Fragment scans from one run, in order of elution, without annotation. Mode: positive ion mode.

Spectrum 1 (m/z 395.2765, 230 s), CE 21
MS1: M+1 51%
mz:395.2760; intensity:100 / mz:86.9458; intensity:12 / mz:104.9376; intensity:11 / mz:132.9675; intensity:10

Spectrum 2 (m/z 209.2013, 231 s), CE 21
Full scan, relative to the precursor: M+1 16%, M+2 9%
mz:209.2011; intensity:100 / mz:203.0853; intensity:12 / mz:149.0232; intensity:4 / mz:49.9157; intensity:2 / mz:124.0809; intensity:2 / mz:195.2114; intensity:2

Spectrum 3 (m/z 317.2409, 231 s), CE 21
mz:102.1276; intensity:100 / mz:100.0310; intensity:58 / mz:141.1370; intensity:54 / mz:76.0471; intensity:51 / mz:128.0185; intensity:45 / mz:288.9708; intensity:45 / mz:56.9503; intensity:41

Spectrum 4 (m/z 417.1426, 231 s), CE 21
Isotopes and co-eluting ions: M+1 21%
mz:203.0853; intensity:100 / mz:417.1429; intensity:78 / mz:291.0020; intensity:77 / mz:276.9859; intensity:32 / mz:309.0110; intensity:28 / mz:169.9591; intensity:21 / mz:90.0350; intensity:20 / mz:271.0765; intensity:19 / mz:90.0169; intensity:18

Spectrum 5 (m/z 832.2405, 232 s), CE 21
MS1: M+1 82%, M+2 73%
mz:832.2393; intensity:100 / mz:355.0700; intensity:49 / mz:299.0623; intensity:14 / mz:221.0845; intensity:11 / mz:202.0665; intensity:9 / mz:415.0360; intensity:9 / mz:149.0455; intensity:7 / mz:359.0281; intensity:7 / mz:239.0948; intensity:6 / mz:281.0506; intensity:5 / mz:123.0714; intensity:5 / mz:312.0401; intensity:5 / mz:651.0513; intensity:4

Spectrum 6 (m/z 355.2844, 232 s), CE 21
mz:355.2847; intensity:100 / mz:203.0851; intensity:86 / mz:285.0089; intensity:84 / mz:73.0469; intensity:69 / mz:266.9999; intensity:29 / mz:91.0574; intensity:23 / mz:73.0115; intensity:20 / mz:236.7589; intensity:20 / mz:188.8241; intensity:18 / mz:336.6561; intensity:17 / mz:75.8757; intensity:16 / mz:97.9559; intensity:16

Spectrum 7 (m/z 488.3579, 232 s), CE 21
mz:64.0538; intensity:100 / mz:264.2911; intensity:98 / mz:455.1226; intensity:98 / mz:149.1739; intensity:97 / mz:351.0219; intensity:95 / mz:57.0796; intensity:93 / mz:471.3296; intensity:91 / mz:197.2370; intensity:90

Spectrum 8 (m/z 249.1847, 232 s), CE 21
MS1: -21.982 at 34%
mz:249.1842; intensity:100 / mz:203.0853; intensity:91 / mz:237.0343; intensity:17 / mz:93.9113; intensity:17 / mz:61.0540; intensity:14 / mz:54.9362; intensity:14 / mz:66.0938; intensity:14

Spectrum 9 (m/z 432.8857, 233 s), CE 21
mz:202.0778; intensity:100 / mz:98.9844; intensity:28 / mz:203.0844; intensity:22 / mz:415.2537; intensity:18 / mz:328.6990; intensity:17 / mz:234.8369; intensity:15 / mz:254.8065; intensity:15 / mz:181.1577; intensity:15 / mz:125.9507; intensity:15 / mz:150.8085; intensity:14 / mz:81.0872; intensity:14 / mz:71.0150; intensity:14 / mz:178.2311; intensity:14

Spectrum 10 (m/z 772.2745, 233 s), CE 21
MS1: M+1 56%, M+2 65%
mz:202.0783; intensity:100 / mz:772.2736; intensity:30 / mz:633.8023; intensity:20 / mz:80.9482; intensity:19 / mz:461.3015; intensity:19 / mz:412.3783; intensity:18 / mz:725.1420; intensity:17 / mz:295.1034; intensity:16

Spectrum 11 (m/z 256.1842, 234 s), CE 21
mz:256.1843; intensity:100 / mz:194.0094; intensity:14 / mz:202.0776; intensity:9 / mz:88.0757; intensity:5

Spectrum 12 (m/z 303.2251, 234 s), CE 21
mz:202.0781; intensity:100 / mz:102.1277; intensity:20 / mz:203.0832; intensity:18 / mz:77.0685; intensity:13 / mz:66.9275; intensity:13 / mz:71.0229; intensity:13 / mz:155.8212; intensity:12

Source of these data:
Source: Homo sapiens; human cytomegalovirus
Instrument: Thermo Orbitrap Exploris 240
Study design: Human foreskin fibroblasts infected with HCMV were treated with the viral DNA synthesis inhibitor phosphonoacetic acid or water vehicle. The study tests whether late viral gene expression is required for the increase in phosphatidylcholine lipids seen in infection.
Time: 72 hours post infection
Strain: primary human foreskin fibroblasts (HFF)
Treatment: HCMV infection with vehicle (water)
Method: positive mode, reversed phase C18
Material: cultured primary fibroblast cells
Study: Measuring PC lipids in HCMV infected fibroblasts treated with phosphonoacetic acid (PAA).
